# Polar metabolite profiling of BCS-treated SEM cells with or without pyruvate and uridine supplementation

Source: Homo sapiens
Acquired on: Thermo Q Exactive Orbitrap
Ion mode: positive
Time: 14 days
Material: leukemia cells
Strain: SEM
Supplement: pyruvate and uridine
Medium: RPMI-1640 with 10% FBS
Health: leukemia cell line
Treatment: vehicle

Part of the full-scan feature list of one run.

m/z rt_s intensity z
247.057 470 6.3e4 -
280.102 470 6.1e4 -
97.991 470 4.0e4 -
162.105 472 6.5e4 -
162.107 472 4.9e4 -
185.117 472 4.0e4 -
277.102 473 4.3e5 -
89.034 473 3.4e5 -
255.008 473 7.0e4 -
134.081 475 1.6e5 -
230.113 475 1.4e5 -
201.087 475 1.2e5 -
304.050 475 7.3e4 -
329.046 475 5.1e4 -
162.119 475 5.0e4 -
597.969 475 5.0e4 -
358.195 475 4.5e4 -
261.120 475 4.4e4 -
195.037 476 2.1e5 -
293.062 476 4.6e4 -
277.088 478 4.1e5 -
155.045 478 3.5e5 -
164.067 478 7.5e4 -
336.022 479 2.8e5 -
144.102 479 1.4e5 -
118.122 479 7.9e4 -
338.097 479 6.0e4 -
238.082 479 4.3e4 -
296.071 479 4.2e4 -
374.164 479 4.1e4 -
351.041 481 3.3e5 1
329.060 481 3.2e5 1
194.117 481 2.1e5 -
202.082 481 8.5e4 -
367.015 481 5.7e4 -
173.092 482 5.1e5 1
156.102 482 1.4e5 -
276.118 482 4.5e4 -
229.042 482 4.2e4 -
245.193 482 4.2e4 -
205.190 484 2.9e5 -
161.164 485 1.5e5 -
275.073 485 7.1e4 -
177.087 485 4.2e4 -
244.128 487 1.5e5 -
130.086 487 1.2e5 -
147.022 487 8.1e4 -
209.003 487 7.6e4 -
112.075 487 7.0e4 -
159.051 487 4.5e4 -
151.029 489 2.4e5 -
167.045 489 1.4e5 -
367.091 489 1.3e5 -
469.274 489 1.2e5 -
137.034 489 9.2e4 -
163.071 489 6.5e4 -
274.186 489 4.8e4 -
404.097 489 4.8e4 -
173.164 489 4.1e4 -
149.026 490 5.3e5 -
185.055 490 4.1e5 -
154.044 490 2.2e5 -
311.107 490 1.6e5 -
178.122 490 1.5e5 -
171.063 490 9.6e4 -
174.062 490 7.1e4 -
404.057 490 6.5e4 -
256.141 490 5.4e4 -
252.049 490 4.1e4 -
359.037 492 1.6e5 -
213.015 492 5.8e4 -
200.037 492 4.9e4 -
331.043 493 1.4e5 -
354.041 493 9.0e4 -
788.607 493 6.5e4 -
152.128 493 4.7e4 -
106.086 494 6.0e5 -
247.128 494 3.0e5 -
203.102 494 2.9e5 -
303.048 494 1.9e5 -
523.102 494 1.0e5 -
326.087 494 7.7e4 -
105.074 494 7.7e4 -
171.040 494 6.6e4 -
181.122 494 5.4e4 -
270.147 496 2.8e5 -
366.113 496 2.7e5 -
298.092 496 2.0e5 -
180.086 496 2.0e5 -
478.130 496 1.7e5 -
413.060 496 1.5e5 -
178.034 496 1.5e5 -
240.142 496 1.2e5 -
112.039 496 1.1e5 -
248.076 496 1.1e5 -
139.039 496 1.1e5 -
305.109 496 9.7e4 -
358.053 496 8.1e4 -
123.099 496 8.0e4 -
117.113 496 7.9e4 -
451.117 496 7.1e4 -
370.015 496 7.1e4 -
403.135 496 6.8e4 -
285.012 497 5.3e5 -
349.085 497 3.9e5 -
167.033 497 3.8e5 -
98.984 497 3.5e5 -
292.114 497 2.6e5 -
197.044 497 2.6e5 -
569.059 497 2.0e5 -
291.020 497 2.0e5 -
354.082 497 1.2e5 -
144.065 497 1.2e5 -
377.117 497 1.2e5 -
300.993 497 1.1e5 -
336.071 497 1.1e5 -
260.075 497 9.6e4 -
262.999 497 9.5e4 -
222.112 497 8.8e4 -
241.059 497 8.7e4 -
238.082 497 8.6e4 -
159.076 497 8.0e4 -
79.006 497 8.0e4 -
446.084 497 7.1e4 -
206.102 497 6.9e4 -
186.076 497 6.4e4 -
497.058 499 5.4e5 -
233.076 499 5.0e5 -
204.086 499 4.5e5 -
332.059 499 4.4e5 -
305.000 499 3.9e5 -
360.966 499 3.3e5 -
707.068 499 3.3e5 -
340.985 499 3.2e5 -
253.103 499 3.1e5 -
214.071 499 3.1e5 -
307.064 499 2.9e5 1
258.044 499 2.8e5 -
250.987 499 2.6e5 -
344.039 499 2.5e5 -
168.011 499 2.5e5 -
194.084 499 2.5e5 -
185.044 499 2.3e5 -
164.055 499 2.1e5 -
514.053 499 2.0e5 -
245.065 499 2.0e5 -
322.007 499 1.9e5 -
193.047 499 1.8e5 -
250.050 499 1.6e5 -
129.138 499 1.5e5 -
660.058 499 1.4e5 -
255.118 499 1.3e5 -
206.066 499 1.2e5 -
261.060 499 1.2e5 -
129.066 499 1.2e5 -
346.988 499 1.2e5 -
366.973 499 1.2e5 -
289.054 499 1.1e5 -
127.050 499 1.1e5 -
150.076 499 1.1e5 -
605.060 499 1.1e5 -
258.060 499 1.0e5 -
213.094 499 1.0e5 -
229.956 499 1.0e5 -
237.036 499 1.0e5 -
558.015 499 1.0e5 -
172.024 499 9.9e4 -
554.052 499 9.8e4 -
505.047 499 9.5e4 -
227.183 499 9.4e4 -
359.011 499 9.0e4 -
607.056 499 8.9e4 -
295.189 499 8.8e4 -
641.005 499 8.6e4 -
85.028 499 8.5e4 -
452.042 499 8.4e4 -
356.959 499 8.1e4 -
228.122 499 7.9e4 -
154.086 499 7.7e4 -
530.049 499 7.6e4 -
154.049 499 6.7e4 -
254.063 499 6.4e4 -
196.060 499 6.1e4 -
131.045 499 5.8e4 -
144.029 500 5.6e5 -
166.071 500 5.5e5 -
501.052 500 5.3e5 -
146.165 500 4.7e5 -
393.048 500 4.7e5 -
287.042 500 4.6e5 -
442.057 500 4.2e5 -
283.048 500 4.0e5 -
147.028 500 4.0e5 -
293.037 500 4.0e5 -
237.107 500 3.9e5 -
111.007 500 3.7e5 -
242.086 500 3.7e5 -
128.034 500 3.5e5 -
810.126 500 3.2e5 1
224.076 500 3.1e5 -
